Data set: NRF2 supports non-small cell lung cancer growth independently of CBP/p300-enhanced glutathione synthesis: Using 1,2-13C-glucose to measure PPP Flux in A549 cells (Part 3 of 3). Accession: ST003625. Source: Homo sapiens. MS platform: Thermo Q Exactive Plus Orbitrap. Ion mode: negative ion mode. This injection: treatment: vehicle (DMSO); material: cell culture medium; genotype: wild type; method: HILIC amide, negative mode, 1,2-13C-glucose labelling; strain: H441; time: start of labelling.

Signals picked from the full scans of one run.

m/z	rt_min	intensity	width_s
135.944	7.22	6.8e5	2
125.899	7.22	1.7e5	5
248.989	7.22	6.6e4	6
135.944	7.23	6.2e5	6
94.979	7.23	1.2e6	3
155.063	7.24	1.0e5	6
134.046	7.24	3.5e5	15
265.148	7.24	5.8e4	3
155.007	7.25	9.7e4	6
172.965	7.25	6.5e4	7
116.968	7.26	6.0e4	7
125.899	7.27	1.8e5	4
173.031	7.27	6.7e4	6
76.969	7.28	1.2e5	6
68.013	7.28	9.9e4	2
99.006	7.29	8.6e4	2
125.899	7.30	1.7e5	1
172.883	7.30	6.5e4	7
94.979	7.31	1.2e6	8
332.028	7.32	6.4e4	4
125.899	7.32	1.9e5	2
155.063	7.33	8.9e4	3
96.968	7.33	8.4e5	9
155.007	7.33	1.0e5	2
172.964	7.33	7.0e4	2
134.046	7.35	3.7e5	1
371.868	7.35	5.9e4	20
60.019	7.36	1.9e5	4
172.964	7.38	5.9e4	2
173.030	7.38	6.6e4	7
125.899	7.38	2.2e5	10
155.063	7.38	9.8e4	5
122.032	7.38	6.4e4	8
60.031	7.39	1.4e5	5
76.969	7.39	1.2e5	7
243.033	7.39	6.5e4	5
94.979	7.40	1.2e6	4
135.944	7.40	6.4e5	6
184.009	7.41	5.7e4	2
136.990	7.42	4.8e5	29
